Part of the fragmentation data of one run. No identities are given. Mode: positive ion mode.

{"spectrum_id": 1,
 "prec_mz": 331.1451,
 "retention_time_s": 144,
 "mz": [98.984,149.022,150.024,205.108,219.112,220.124,223.151,235.148,236.119,251.141,281.110,282.249,314.145,331.144],
 "h": [71,57,69,67,43,636,71,656,92,82,56,58,122,999]}

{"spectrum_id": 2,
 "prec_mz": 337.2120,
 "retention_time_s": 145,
 "mz": [59.063,201.050,279.091,319.188,319.262,337.217],
 "h": [910,33,137,32,37,999]}

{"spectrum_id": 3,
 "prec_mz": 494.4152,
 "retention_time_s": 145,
 "mz": [167.991,184.073,217.199,240.093,295.227,417.374,423.361,434.287,441.375,459.368,459.388,476.227,477.388,494.409],
 "h": [81,170,89,100,92,102,75,165,552,274,275,433,999,691]}

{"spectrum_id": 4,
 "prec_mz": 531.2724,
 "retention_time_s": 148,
 "mz": [104.105,119.085,133.064,235.147,263.126,307.114,341.304,342.305,397.200,411.178,428.281,471.305,472.308,531.271],
 "h": [31,277,68,39,51,33,22,38,65,60,41,72,405,999]}

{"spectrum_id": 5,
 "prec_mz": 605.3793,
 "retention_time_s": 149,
 "mz": [301.137,321.205,321.219,322.209,323.225,327.224,487.263,488.280,546.352,547.359,603.320,605.381],
 "h": [547,51,67,153,97,999,32,131,33,307,23,800]}

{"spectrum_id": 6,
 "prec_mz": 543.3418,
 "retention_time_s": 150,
 "mz": [104.107,162.948,341.305,447.277,483.323,503.235,506.295,506.356,513.809,524.376,525.397,526.451,541.628,543.342],
 "h": [57,9,22,10,10,13,14,103,43,9,12,18,16,999]}

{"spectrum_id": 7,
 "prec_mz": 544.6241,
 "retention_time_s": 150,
 "mz": [104.107,105.109,162.948,184.075,263.180,473.435,485.224,485.256,485.291,491.452,506.370,507.365,526.330,527.343],
 "h": [339,115,110,126,105,140,107,999,193,295,209,200,259,582]}

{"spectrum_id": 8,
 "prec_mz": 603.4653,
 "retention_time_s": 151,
 "mz": [321.209,603.462],
 "h": [896,999]}

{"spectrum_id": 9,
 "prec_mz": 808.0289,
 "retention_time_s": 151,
 "mz": [487.271,487.292,546.352,547.373,808.033],
 "h": [140,44,999,22,256]}

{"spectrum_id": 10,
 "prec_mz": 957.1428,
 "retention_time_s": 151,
 "mz": [104.109,395.269,546.325,546.346,616.118,616.177,617.166,617.192,674.227,675.208,675.254,816.033,948.466,957.146],
 "h": [65,27,31,319,22,319,283,93,23,104,46,153,28,999]}

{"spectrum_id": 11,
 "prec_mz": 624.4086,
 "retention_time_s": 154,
 "mz": [59.063,184.072,465.238,524.373,561.474,562.308,562.337,564.200,564.323,571.423,589.443,606.498,607.459,624.406],
 "h": [138,21,16,46,26,36,15,20,26,25,22,21,51,999]}

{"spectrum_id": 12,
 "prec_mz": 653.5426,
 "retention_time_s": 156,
 "mz": [59.063,393.087,525.181,581.241,637.302,653.543],
 "h": [38,21,77,311,999,568]}

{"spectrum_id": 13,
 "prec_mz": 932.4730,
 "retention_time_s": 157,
 "mz": [581.239,637.304,654.330,932.477],
 "h": [115,999,589,209]}

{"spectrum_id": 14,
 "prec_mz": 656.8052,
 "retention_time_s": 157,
 "mz": [525.181,526.180,527.184,581.240,582.246,583.244,584.251,637.301,638.304,639.307,640.314,648.292,654.325,656.808],
 "h": [38,39,67,154,84,352,23,491,37,999,105,20,79,165]}

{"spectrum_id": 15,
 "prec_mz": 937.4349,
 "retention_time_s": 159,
 "mz": [301.140,659.285,937.435],
 "h": [348,887,999]}

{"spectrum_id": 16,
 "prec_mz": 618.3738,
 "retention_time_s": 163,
 "mz": [88.077,88.113,119.085,337.234,338.235,339.249,340.257,531.277,559.168,600.484,616.509,618.374],
 "h": [11,246,12,24,24,43,34,86,13,10,21,999]}

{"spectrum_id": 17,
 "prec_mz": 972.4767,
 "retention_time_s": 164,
 "mz": [581.244,637.302,638.310,654.328,972.475],
 "h": [115,999,26,304,436]}

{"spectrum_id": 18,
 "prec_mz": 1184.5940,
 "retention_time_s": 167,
 "mz": [397.203,411.184,531.267,548.305,637.304,654.334,1184.602],
 "h": [35,23,999,89,191,91,790]}

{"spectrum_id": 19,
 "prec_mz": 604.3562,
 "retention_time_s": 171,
 "mz": [74.097,89.059,119.096,203.103,323.275,324.282,325.272,326.273,441.327,531.261,544.387,559.308,569.417,587.397],
 "h": [431,55,64,111,403,246,999,948,348,404,136,92,186,331]}

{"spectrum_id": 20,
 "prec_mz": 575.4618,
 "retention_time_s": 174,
 "mz": [149.022,150.026,205.083,206.090,279.159,280.160,377.093,403.351,433.152,441.373,447.348,461.362,557.454,575.466],
 "h": [122,57,80,40,153,147,56,45,183,28,48,40,300,999]}

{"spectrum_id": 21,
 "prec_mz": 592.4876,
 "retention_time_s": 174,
 "mz": [279.232,377.089,403.357,433.152,445.332,461.356,475.369,521.442,533.278,539.444,557.452,575.323,575.465,592.486],
 "h": [95,128,120,324,47,81,60,58,34,172,993,37,999,574]}

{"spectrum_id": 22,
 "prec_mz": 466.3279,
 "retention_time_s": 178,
 "mz": [133.092,239.145,294.314,312.324,392.287,403.351,407.317,413.344,423.278,431.354,448.321,449.346,449.391,466.324],
 "h": [9,47,191,94,18,20,12,14,16,37,78,11,39,999]}

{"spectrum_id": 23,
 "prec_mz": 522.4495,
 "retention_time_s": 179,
 "mz": [104.108,184.073,279.234,350.310,392.368,451.380,464.401,469.403,487.417,504.336,504.400,504.425,505.423,522.448],
 "h": [41,219,60,36,45,74,97,487,559,78,35,120,999,568]}

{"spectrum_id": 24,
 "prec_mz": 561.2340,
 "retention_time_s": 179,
 "mz": [500.861,501.303,502.279,502.309,505.153,525.465,559.458,561.235],
 "h": [5,10,5,6,5,7,5,999]}

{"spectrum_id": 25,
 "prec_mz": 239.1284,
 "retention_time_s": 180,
 "mz": [59.062,77.040,80.949,84.082,89.064,105.033,127.047,154.087,163.073,239.131],
 "h": [44,25,51,66,14,262,113,18,619,999]}

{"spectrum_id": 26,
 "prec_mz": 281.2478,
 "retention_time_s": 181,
 "mz": [121.028,122.030,123.034,149.022,150.026,151.028,205.088,206.087,207.091,281.244],
 "h": [39,39,32,565,621,999,32,81,204,78]}

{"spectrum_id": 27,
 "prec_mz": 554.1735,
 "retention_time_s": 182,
 "mz": [207.032,223.063,266.997,281.052,297.081,341.017,355.067,371.099,420.184,445.119,519.140,537.144,537.447,554.170],
 "h": [68,206,141,179,56,47,634,999,81,35,56,117,43,291]}

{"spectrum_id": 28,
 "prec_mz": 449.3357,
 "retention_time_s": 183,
 "mz": [59.062,88.113,128.951,367.254,389.247,431.367,440.819],
 "h": [999,29,52,66,45,142,64]}

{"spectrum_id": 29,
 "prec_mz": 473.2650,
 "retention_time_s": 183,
 "mz": [59.063,88.074,88.113,219.178,301.142,333.174,385.050,413.051,420.406,438.370,473.265],
 "h": [161,6,30,7,20,21,40,18,37,14,999]}

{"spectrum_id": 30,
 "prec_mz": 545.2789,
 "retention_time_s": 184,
 "mz": [183.039,229.002,379.106,435.167,545.275],
 "h": [138,267,94,999,555]}

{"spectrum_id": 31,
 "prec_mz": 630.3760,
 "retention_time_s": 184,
 "mz": [59.067,100.113,111.042,119.084,133.063,397.196,531.279,570.154],
 "h": [26,216,22,166,40,117,999,66]}

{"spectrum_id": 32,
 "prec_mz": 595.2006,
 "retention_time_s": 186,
 "mz": [59.064,317.117,391.359,405.366,437.423,524.467,535.132,535.296,535.357,542.469,559.468,560.472,577.478,578.479],
 "h": [133,261,80,53,74,85,86,65,122,107,263,999,483,573]}

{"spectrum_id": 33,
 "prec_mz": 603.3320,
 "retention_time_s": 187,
 "mz": [59.063,323.273,435.169,435.189,439.209,541.242,543.182,543.211,543.380,585.459,585.488,586.329,586.396,603.337],
 "h": [38,90,22,17,44,27,23,19,74,36,52,20,28,999]}

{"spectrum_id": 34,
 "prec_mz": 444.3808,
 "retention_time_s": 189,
 "mz": [59.063,309.211,310.209,311.300,323.225,324.227,363.344,381.371,384.253,391.359,409.362,427.349,427.378,444.380],
 "h": [128,228,742,117,282,999,97,257,283,174,208,201,210,826]}

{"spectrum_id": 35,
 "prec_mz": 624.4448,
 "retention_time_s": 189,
 "mz": [165.090,431.387,607.417,624.441],
 "h": [312,999,163,861]}

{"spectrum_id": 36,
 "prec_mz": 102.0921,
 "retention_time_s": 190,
 "mz": [58.067,60.047,60.083,102.093],
 "h": [21,999,92,607]}

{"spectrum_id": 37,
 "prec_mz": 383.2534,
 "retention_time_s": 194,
 "mz": [301.135,323.224,341.237,383.252],
 "h": [53,999,30,761]}

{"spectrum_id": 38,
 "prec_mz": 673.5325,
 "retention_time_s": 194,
 "mz": [329.242,367.282,389.263,613.500,673.533],
 "h": [999,185,58,24,661]}

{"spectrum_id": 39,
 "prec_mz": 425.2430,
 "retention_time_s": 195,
 "mz": [80.949,323.225,324.228,342.249,343.201,365.249,367.280,384.223,384.251,384.276,393.342,408.337,425.237],
 "h": [73,280,999,57,48,85,261,80,84,169,32,33,373]}

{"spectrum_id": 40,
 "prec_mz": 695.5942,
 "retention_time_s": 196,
 "mz": [351.307,580.536,635.459,695.599],
 "h": [999,98,43,483]}

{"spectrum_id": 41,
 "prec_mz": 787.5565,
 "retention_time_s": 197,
 "mz": [184.073,309.209,383.244,401.255,443.267,443.348,503.205,635.490,653.499,667.517,705.468,727.424,727.537,787.559],
 "h": [33,68,36,25,343,23,14,25,42,60,15,19,162,999]}

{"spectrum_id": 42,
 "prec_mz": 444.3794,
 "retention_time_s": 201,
 "mz": [59.062,185.119,310.214,323.228,324.228,363.360,367.323,381.373,384.246,395.351,409.370,427.343,427.374,444.378],
 "h": [287,25,24,56,150,31,17,86,46,17,80,17,54,999]}

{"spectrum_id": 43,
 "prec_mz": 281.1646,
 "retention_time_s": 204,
 "mz": [121.028,122.034,123.035,149.023,150.026,151.027,205.088,206.089,207.090,281.164],
 "h": [28,25,25,593,774,999,34,78,183,218]}

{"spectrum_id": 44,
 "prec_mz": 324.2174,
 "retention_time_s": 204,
 "mz": [57.075,121.027,146.071,149.022,189.148,205.087,279.157,289.161,307.150,307.183,307.232,324.217],
 "h": [18,28,12,539,19,210,510,81,12,42,24,999]}

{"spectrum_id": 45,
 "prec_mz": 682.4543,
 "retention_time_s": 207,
 "mz": [59.063,119.086,133.065,237.169,279.119,307.121,353.185,397.199,525.224,531.269,581.277,622.178,637.334,665.347],
 "h": [144,56,29,28,24,23,35,25,42,127,98,33,999,307]}

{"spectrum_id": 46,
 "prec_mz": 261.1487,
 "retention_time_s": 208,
 "mz": [98.976,99.978,122.101,140.004,158.995,159.998,160.031,200.052,201.025,220.058],
 "h": [999,326,144,463,82,413,206,138,139,48]}

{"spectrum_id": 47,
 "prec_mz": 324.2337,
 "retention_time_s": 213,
 "mz": [69.073,109.102,112.077,121.030,123.115,146.065,149.023,156.140,179.176,205.086,279.090,279.159,289.206],
 "h": [37,102,259,50,50,266,999,28,30,467,38,834,51]}

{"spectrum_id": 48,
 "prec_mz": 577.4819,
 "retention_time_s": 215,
 "mz": [279.226,391.352,405.372,413.252,413.272,435.340,441.369,449.367,477.391,532.275,541.456,559.468,560.457,577.481],
 "h": [23,47,26,26,57,26,14,21,27,54,117,310,31,999]}

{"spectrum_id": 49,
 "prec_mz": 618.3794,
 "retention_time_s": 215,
 "mz": [88.112,111.047,185.076,359.187,397.200,421.302,500.125,558.170,558.198,559.144,559.175,583.384,601.557,618.377],
 "h": [141,13,18,23,15,12,17,18,28,18,56,25,15,999]}

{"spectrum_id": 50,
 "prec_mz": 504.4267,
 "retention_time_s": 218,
 "mz": [59.063,149.021,164.082,165.091,391.281,428.362,446.374,469.355,504.426],
 "h": [32,29,23,46,31,999,438,35,507]}

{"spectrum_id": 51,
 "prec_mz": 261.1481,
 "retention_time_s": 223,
 "mz": [98.974,99.977,140.001,141.006,158.995,160.000,160.032,201.031,201.050,201.062,203.123,219.026,219.084,243.138],
 "h": [999,354,323,236,485,65,134,113,38,282,76,157,157,83]}

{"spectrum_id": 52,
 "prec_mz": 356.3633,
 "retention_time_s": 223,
 "mz": [59.062,88.114,145.099,176.127,205.080,243.106,249.177,253.134,298.299,298.322,338.247,339.306,339.332,356.362],
 "h": [999,183,51,56,61,66,134,101,360,49,78,104,487,680]}

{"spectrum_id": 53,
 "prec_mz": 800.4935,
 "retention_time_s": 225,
 "mz": [59.063,149.022,168.037,261.147,279.165,280.169,391.283,392.286,393.290,409.326,656.143,782.515,783.527,800.495],
 "h": [29,45,10,15,17,11,133,194,115,21,8,14,18,999]}

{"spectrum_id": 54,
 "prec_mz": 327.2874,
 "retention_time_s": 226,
 "mz": [98.985,151.055,152.063,153.073,156.035,174.992,183.139,215.021,233.032,251.006,251.046,285.175,309.282,327.284],
 "h": [999,123,132,215,141,584,204,318,173,714,199,127,428,890]}

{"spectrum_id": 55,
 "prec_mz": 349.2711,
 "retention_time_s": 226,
 "mz": [59.064,71.061,98.986,112.074,149.019,286.897,296.915,314.274,314.937,331.257,331.952,332.017,332.292,349.272],
 "h": [11,12,15,16,14,50,73,39,13,20,30,54,13,999]}

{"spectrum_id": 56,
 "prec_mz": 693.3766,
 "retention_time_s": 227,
 "mz": [59.063,301.137,302.143,303.122,303.150,413.265,414.270,415.270,633.166,633.291,633.456,693.381],
 "h": [31,46,48,5,25,88,189,149,12,7,8,999]}

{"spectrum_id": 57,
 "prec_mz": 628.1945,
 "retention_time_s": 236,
 "mz": [207.031,223.062,241.073,266.998,281.050,297.082,341.016,355.069,371.100,429.087,445.118,593.155,611.166,628.191],
 "h": [48,232,31,152,161,77,149,822,999,148,289,85,68,879]}

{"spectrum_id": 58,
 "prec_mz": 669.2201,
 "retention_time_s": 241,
 "mz": [59.062,128.949,219.173,279.090,279.100,413.261,540.306,596.343,596.378,596.400,609.040,616.180,633.449,669.217],
 "h": [135,25,428,46,30,20,21,22,93,22,22,23,22,999]}

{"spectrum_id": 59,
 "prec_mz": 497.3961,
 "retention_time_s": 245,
 "mz": [59.063,377.130,392.324,415.270,420.353,453.250,461.376,462.369,462.406,479.243,479.336,479.437,480.406,497.395],
 "h": [176,35,19,152,27,16,16,34,40,21,21,16,82,999]}

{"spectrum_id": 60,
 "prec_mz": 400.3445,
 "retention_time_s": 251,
 "mz": [59.062,88.113,311.300,323.324,333.318,339.969,341.082,351.327,355.972,365.338,382.316,383.286,383.350,400.340],
 "h": [16,174,61,16,58,25,44,97,15,85,21,78,145,999]}

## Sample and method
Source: Homo sapiens
Sample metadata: material: serum; time: 12 months; method: positive mode QTOF; clinical group: fatty liver disease (NAFLD); treatment: subcutaneous leptin
Study: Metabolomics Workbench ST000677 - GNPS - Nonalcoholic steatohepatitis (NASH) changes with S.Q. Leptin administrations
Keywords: Metabolomics Workbench, ST000677, MS analysis
